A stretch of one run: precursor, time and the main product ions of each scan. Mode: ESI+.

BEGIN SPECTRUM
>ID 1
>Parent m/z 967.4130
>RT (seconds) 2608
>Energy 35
m/z,Rel. Int.
660.5441,100
796.6659,51
END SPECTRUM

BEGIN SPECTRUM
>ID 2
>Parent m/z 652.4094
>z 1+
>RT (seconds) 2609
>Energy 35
m/z,Rel. Int.
263.1027,3
485.2031,4
547.1406,4
617.0610,3
635.3239,100
END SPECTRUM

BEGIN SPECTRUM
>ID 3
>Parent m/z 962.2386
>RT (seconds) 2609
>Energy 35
m/z,Rel. Int.
665.5717,10
756.9365,13
770.7915,100
919.3925,18
END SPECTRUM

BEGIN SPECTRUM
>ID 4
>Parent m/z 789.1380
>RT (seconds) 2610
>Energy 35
m/z,Rel. Int.
657.3561,26
678.4933,17
691.8631,98
695.9354,85
700.3488,46
704.8079,25
715.6475,6
750.3117,100
770.5619,19
782.5939,26
END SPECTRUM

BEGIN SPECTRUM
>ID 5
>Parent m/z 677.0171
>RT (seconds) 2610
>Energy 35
m/z,Rel. Int.
461.0509,17
514.4393,65
524.9568,91
604.6865,24
619.1259,47
631.6691,76
633.3119,85
646.1324,100
658.8798,72
END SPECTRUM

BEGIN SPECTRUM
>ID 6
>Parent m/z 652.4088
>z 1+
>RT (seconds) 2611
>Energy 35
m/z,Rel. Int.
265.0020,4
441.2130,4
472.3981,4
485.4539,5
503.5383,3
547.1992,3
634.7845,20
635.4385,100
END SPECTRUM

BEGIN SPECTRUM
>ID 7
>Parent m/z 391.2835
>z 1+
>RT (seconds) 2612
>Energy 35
m/z,Rel. Int.
149.1280,75
149.9358,69
166.9030,100
168.0451,6
203.1442,14
260.3066,15
279.2031,20
280.0816,68
373.9934,11
375.0135,38
END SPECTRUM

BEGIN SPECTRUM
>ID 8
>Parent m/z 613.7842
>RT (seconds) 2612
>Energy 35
m/z,Rel. Int.
265.3044,27
309.3447,24
455.1251,93
473.4391,15
525.2568,32
553.9126,90
559.5995,58
577.2381,19
585.5374,20
595.0186,100
604.8449,90
END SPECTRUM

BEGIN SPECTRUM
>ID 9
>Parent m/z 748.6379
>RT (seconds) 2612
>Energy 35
m/z,Rel. Int.
625.5375,56
647.7505,35
671.9794,89
690.7603,100
END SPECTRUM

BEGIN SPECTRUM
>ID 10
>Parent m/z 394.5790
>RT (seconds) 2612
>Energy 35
m/z,Rel. Int.
151.8935,24
213.0190,12
222.8700,29
265.1317,22
277.1177,19
279.7570,15
315.9992,38
319.2842,16
340.1606,12
340.9395,58
348.3926,35
349.4343,14
350.1278,23
367.3693,16
375.0545,25
376.1261,58
377.2843,100
385.0156,69
END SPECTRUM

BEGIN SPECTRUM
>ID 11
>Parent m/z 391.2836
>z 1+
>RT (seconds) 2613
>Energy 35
m/z,Rel. Int.
136.8560,6
148.8355,100
149.9155,36
166.9355,48
262.0805,15
278.7719,56
279.7464,34
295.1961,6
311.1358,14
315.8397,18
325.2209,34
329.0706,18
332.7709,9
339.0123,9
356.9641,7
360.8399,9
373.4532,8
375.2278,18
END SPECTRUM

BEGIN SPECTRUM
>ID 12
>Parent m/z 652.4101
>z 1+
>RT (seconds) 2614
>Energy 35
m/z,Rel. Int.
636.4060,100
END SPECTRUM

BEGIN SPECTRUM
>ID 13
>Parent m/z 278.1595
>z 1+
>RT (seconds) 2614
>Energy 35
m/z,Rel. Int.
99.1136,6
138.1252,7
178.9405,5
183.0526,5
184.2279,5
200.9695,21
203.9186,8
207.1883,42
215.0527,13
229.0117,20
232.7788,6
236.1636,100
236.9644,17
242.2618,42
242.8873,90
247.0061,35
259.9770,69
261.0783,67
END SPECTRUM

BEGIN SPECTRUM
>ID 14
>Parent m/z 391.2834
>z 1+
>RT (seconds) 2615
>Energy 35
m/z,Rel. Int.
148.9353,100
150.0052,100
167.0567,81
167.9492,11
221.2341,10
260.8804,12
278.9951,55
279.9136,69
288.8319,7
311.1029,11
312.8004,9
319.8250,8
335.1121,16
349.9141,7
351.2477,22
356.9746,17
374.2394,40
375.1293,35
END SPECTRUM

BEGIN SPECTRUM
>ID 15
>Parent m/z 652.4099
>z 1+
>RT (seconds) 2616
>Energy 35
m/z,Rel. Int.
241.1466,13
268.3235,4
310.3571,6
354.3193,3
371.3556,4
397.2088,10
522.1572,22
542.1846,4
542.9318,4
609.2675,7
609.9598,10
626.3122,6
635.2767,29
636.3513,100
647.0543,12
END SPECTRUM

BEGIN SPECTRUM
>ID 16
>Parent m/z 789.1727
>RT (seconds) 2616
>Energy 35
m/z,Rel. Int.
247.2585,11
543.0725,100
559.6878,35
753.1765,51
771.8895,22
END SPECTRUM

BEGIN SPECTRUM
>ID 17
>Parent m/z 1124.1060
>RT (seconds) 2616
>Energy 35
m/z,Rel. Int.
692.9919,14
826.0753,16
891.6360,19
990.7905,41
991.9883,100
1105.2415,21
END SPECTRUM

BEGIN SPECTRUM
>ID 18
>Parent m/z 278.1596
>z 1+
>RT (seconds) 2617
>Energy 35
m/z,Rel. Int.
142.8552,40
204.0087,77
229.0952,69
232.7864,77
247.2685,100
260.2327,89
261.0939,47
END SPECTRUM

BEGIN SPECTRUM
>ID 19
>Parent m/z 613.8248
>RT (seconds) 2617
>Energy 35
m/z,Rel. Int.
273.3317,32
371.2958,55
569.2305,100
595.2949,51
END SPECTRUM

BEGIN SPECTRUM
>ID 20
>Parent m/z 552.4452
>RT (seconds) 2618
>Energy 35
m/z,Rel. Int.
313.0977,19
447.0186,25
453.8883,16
485.3660,35
495.0402,100
533.7867,92
535.1027,36
535.8111,15
END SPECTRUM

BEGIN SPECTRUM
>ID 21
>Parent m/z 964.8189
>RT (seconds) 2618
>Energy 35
m/z,Rel. Int.
434.7255,100
END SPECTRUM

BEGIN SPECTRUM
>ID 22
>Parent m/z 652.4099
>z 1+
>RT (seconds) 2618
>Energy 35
m/z,Rel. Int.
353.3953,4
354.0805,7
413.9924,4
574.1667,9
607.4841,7
615.1120,14
617.1306,10
618.4639,7
634.8809,4
636.2085,100
636.9350,4
644.2249,6
END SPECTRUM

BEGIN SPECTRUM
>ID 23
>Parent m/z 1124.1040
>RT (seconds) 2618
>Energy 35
m/z,Rel. Int.
766.1582,84
821.7336,100
880.1317,61
991.7612,82
1079.5081,25
1114.6598,99
END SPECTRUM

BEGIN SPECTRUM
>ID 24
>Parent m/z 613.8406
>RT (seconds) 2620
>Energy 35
m/z,Rel. Int.
550.3466,100
END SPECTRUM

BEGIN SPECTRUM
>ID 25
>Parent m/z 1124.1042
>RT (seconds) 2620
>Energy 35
m/z,Rel. Int.
482.7365,100
1100.7771,82
END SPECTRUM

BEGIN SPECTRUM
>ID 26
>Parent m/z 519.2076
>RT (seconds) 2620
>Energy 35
m/z,Rel. Int.
349.6720,66
363.0976,24
423.0694,48
457.7259,19
472.9240,100
481.8923,66
484.2210,33
496.3549,16
501.1597,61
502.2808,36
END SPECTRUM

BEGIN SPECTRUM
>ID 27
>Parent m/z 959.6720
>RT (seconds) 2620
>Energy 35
m/z,Rel. Int.
903.5228,28
915.2723,100
922.8895,66
942.5827,31
END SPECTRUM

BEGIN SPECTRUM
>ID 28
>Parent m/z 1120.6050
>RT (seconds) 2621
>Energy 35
m/z,Rel. Int.
590.7394,78
958.2559,100
990.0215,47
END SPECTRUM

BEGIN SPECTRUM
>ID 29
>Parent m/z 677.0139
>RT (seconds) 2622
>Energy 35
m/z,Rel. Int.
514.1882,32
621.3183,94
630.7971,28
633.1445,52
658.3484,31
659.3262,100
668.5242,37
END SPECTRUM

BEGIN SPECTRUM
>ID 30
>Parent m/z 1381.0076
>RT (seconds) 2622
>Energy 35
m/z,Rel. Int.
504.9475,19
657.3707,30
868.6593,65
1337.4951,100
END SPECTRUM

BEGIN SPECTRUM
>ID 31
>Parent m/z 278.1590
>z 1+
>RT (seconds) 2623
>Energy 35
m/z,Rel. Int.
129.1036,11
143.0764,16
148.9681,100
164.9309,12
166.9367,51
191.2236,13
201.0687,50
203.2142,18
217.2258,23
223.2107,17
225.0939,16
230.1451,35
232.9257,37
235.0680,20
243.3052,13
247.0949,18
251.1575,11
260.9942,80
END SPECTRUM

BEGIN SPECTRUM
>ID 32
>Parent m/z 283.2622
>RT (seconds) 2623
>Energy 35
m/z,Rel. Int.
96.9572,4
108.9367,8
111.0194,4
132.9945,12
137.1313,6
139.0616,4
164.8392,7
177.1429,4
195.0029,8
213.0941,5
223.2105,5
225.2578,4
227.2744,7
241.0840,10
242.0241,4
247.2494,31
255.0786,6
265.2197,100
END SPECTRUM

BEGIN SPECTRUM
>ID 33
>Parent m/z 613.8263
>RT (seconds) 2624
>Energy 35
m/z,Rel. Int.
327.1104,21
439.5085,48
493.4930,40
525.5451,60
537.9893,41
543.1428,24
567.4825,70
576.8848,24
578.1594,42
595.5883,29
599.6309,100
END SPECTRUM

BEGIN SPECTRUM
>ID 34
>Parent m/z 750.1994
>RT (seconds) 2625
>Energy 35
m/z,Rel. Int.
682.4607,52
684.0464,32
686.2023,39
723.4127,100
736.5299,26
END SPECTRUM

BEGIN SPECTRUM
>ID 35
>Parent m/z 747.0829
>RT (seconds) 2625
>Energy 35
m/z,Rel. Int.
402.9018,100
445.4527,22
587.4105,45
689.4306,56
693.1548,80
703.2927,83
730.0910,22
END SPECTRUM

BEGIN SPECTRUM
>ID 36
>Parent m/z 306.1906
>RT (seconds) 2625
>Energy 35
m/z,Rel. Int.
122.8527,14
137.1315,11
170.8273,14
199.9071,20
232.1230,16
243.1995,35
244.1869,9
257.1168,67
260.0917,9
261.1370,7
262.1242,22
264.9775,42
270.8129,35
274.8610,44
275.8855,22
288.2063,100
289.0662,85
292.2493,11
END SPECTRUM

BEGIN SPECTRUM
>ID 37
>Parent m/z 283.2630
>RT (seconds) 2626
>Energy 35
m/z,Rel. Int.
94.9051,4
96.9290,3
123.0342,4
132.9732,4
154.9254,5
162.9992,5
177.1163,27
181.1436,4
185.2183,4
191.1630,7
205.1252,7
220.2350,4
237.1277,7
241.2741,22
242.1140,14
243.1731,9
247.2284,54
265.1906,100
END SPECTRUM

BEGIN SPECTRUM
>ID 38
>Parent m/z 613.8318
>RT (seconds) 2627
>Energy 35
m/z,Rel. Int.
223.0623,19
305.8658,25
327.3007,11
353.2061,100
356.2852,57
356.9186,19
360.1003,23
455.3572,41
461.7156,15
473.3713,79
537.2646,32
567.5027,66
577.8376,63
595.9383,16
602.6808,34
607.0036,45
END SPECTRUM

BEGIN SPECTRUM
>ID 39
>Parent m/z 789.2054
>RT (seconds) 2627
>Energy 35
m/z,Rel. Int.
425.0330,32
438.0974,18
478.6845,16
525.4339,15
557.8344,15
601.9692,47
680.3426,37
696.9904,49
709.1176,16
742.9937,12
753.1428,86
771.3927,50
780.7294,100
END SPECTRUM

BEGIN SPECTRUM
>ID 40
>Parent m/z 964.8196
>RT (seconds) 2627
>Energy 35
m/z,Rel. Int.
450.4214,56
876.7489,100
END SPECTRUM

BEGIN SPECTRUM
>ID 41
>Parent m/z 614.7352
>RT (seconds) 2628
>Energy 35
m/z,Rel. Int.
341.1428,19
357.3481,44
371.6996,20
439.3142,30
456.3159,28
490.0367,58
552.1578,37
578.2902,43
579.3508,34
585.7831,12
595.0342,60
597.4219,100
605.8848,47
END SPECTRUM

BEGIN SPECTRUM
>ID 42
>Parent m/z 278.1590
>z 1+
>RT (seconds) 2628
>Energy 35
m/z,Rel. Int.
148.9396,12
167.1080,4
190.9095,5
200.8637,4
202.9458,3
204.2213,11
204.9171,100
219.1822,4
233.0451,5
243.1388,9
261.1581,14
END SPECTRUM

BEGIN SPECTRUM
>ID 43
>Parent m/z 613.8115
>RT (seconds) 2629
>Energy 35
m/z,Rel. Int.
221.1883,63
269.1530,62
289.3162,28
396.8685,75
455.3108,97
457.1948,41
473.5281,19
486.9741,20
586.7361,69
594.0394,22
595.8734,71
596.7142,100
END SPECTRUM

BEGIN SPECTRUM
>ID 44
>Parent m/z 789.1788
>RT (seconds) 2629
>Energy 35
m/z,Rel. Int.
716.4119,6
725.5482,6
742.7885,11
752.9625,25
766.3470,7
771.0363,100
779.5296,17
END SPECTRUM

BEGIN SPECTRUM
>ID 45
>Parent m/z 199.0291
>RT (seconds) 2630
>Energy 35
m/z,Rel. Int.
80.9710,4
85.9084,10
97.1199,9
105.1239,3
123.0683,13
157.9117,100
163.1568,12
170.9734,4
180.9812,18
190.0730,10
END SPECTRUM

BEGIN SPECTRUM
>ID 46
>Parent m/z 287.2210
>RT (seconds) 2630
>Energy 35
m/z,Rel. Int.
89.9486,62
125.0183,16
151.9215,24
159.1705,9
161.1398,20
180.1283,5
183.1626,19
189.1938,5
199.0192,33
212.8884,6
231.2785,12
240.8109,11
246.0623,100
259.0660,22
269.2452,90
270.1233,26
274.9489,4
279.7800,27
END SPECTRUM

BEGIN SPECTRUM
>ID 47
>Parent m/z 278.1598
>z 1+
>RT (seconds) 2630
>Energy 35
m/z,Rel. Int.
88.9945,5
204.8094,100
208.9374,7
221.2434,6
232.8965,9
251.1320,5
261.1655,11
262.0470,4
END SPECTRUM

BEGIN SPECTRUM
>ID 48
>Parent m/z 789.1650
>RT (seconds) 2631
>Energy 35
m/z,Rel. Int.
583.1502,79
614.7901,25
733.0143,100
737.0661,87
751.9971,96
773.1636,82
END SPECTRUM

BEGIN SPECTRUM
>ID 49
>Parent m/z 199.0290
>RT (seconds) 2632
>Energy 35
m/z,Rel. Int.
82.9120,10
94.9363,4
96.9231,6
111.0630,7
114.0850,6
139.1042,3
156.9188,4
157.9860,100
181.0028,18
END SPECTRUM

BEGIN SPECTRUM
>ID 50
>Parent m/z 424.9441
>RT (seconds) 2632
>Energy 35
m/z,Rel. Int.
233.2712,29
306.1201,100
369.6286,75
407.0164,54
END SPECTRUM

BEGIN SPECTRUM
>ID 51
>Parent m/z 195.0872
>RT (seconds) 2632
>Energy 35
m/z,Rel. Int.
89.0418,7
138.1091,100
150.9090,4
154.0442,16
176.9630,15
END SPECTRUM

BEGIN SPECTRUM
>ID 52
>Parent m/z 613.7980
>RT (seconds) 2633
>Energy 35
m/z,Rel. Int.
301.2440,66
309.0554,28
357.0815,18
427.8344,63
439.7059,16
454.8521,47
469.6632,54
526.1259,100
573.1284,57
576.9130,40
577.9579,45
595.6979,23
599.0954,78
END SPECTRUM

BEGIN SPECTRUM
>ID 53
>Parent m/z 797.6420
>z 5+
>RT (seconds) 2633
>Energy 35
m/z,Rel. Int.
766.8211,73
916.0601,19
965.4761,24
998.1014,21
1021.9534,23
1768.7024,26
1796.9066,41
1849.5736,60
1877.0924,28
1894.6012,28
1910.4149,84
1911.4436,19
1928.2122,24
1971.3875,47
1980.6864,63
1994.6403,100
1995.3177,55
1998.4869,31
END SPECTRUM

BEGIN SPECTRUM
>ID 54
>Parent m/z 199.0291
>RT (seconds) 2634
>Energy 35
m/z,Rel. Int.
71.9469,6
76.9697,3
82.9597,10
94.9210,6
97.0630,7
97.9554,4
106.9227,11
121.0123,5
135.0956,6
157.9248,100
163.0241,3
181.1137,33
END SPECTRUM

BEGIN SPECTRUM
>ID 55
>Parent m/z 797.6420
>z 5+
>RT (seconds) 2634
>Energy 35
m/z,Rel. Int.
687.1240,5
724.2994,5
766.9302,29
920.5627,6
964.9744,5
1882.1033,4
1955.4564,5
1962.3326,100
1964.6422,9
1965.9993,5
1966.7924,7
1975.0321,6
1980.3290,11
1981.7316,8
1985.9622,13
1988.2367,5
1991.6849,47
1998.6832,9
END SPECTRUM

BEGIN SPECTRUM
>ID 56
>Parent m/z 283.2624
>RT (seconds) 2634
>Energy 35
m/z,Rel. Int.
88.9554,3
111.0964,3
132.9980,6
136.9444,3
148.9862,9
164.9450,6
185.0354,4
221.1144,3
236.9775,4
241.0133,6
242.0327,13
242.9539,8
247.2581,29
260.1191,5
265.1652,100
267.3142,5
270.9520,3
END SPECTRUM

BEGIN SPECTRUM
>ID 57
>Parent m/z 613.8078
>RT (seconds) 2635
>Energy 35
m/z,Rel. Int.
216.2537,43
341.0247,47
455.3457,17
567.4164,100
577.3734,30
578.2077,24
585.1482,73
595.0942,89
596.3452,59
END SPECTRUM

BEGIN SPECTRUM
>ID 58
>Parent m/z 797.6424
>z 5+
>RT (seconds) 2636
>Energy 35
m/z,Rel. Int.
766.7562,4
965.5621,4
1022.3182,5
1917.5310,4
1922.8293,20
1926.7916,4
1931.7092,4
1948.1101,38
1961.4537,3
1962.6073,3
1967.8824,6
1969.1183,21
1979.1785,20
1981.9587,4
1988.4606,15
1994.2916,7
1998.5652,100
1999.9991,16
END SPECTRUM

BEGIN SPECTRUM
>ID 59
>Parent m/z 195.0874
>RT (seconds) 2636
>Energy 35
m/z,Rel. Int.
89.0062,4
132.9292,14
138.0359,100
150.9676,10
153.8026,16
167.1197,6
177.0310,10
END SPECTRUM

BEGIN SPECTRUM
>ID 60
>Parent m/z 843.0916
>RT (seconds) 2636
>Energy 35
m/z,Rel. Int.
735.7302,100
END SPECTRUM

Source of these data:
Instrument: LTQ-FT (Thermo Fisher Scientific)
Sample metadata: blank or medium control
Title: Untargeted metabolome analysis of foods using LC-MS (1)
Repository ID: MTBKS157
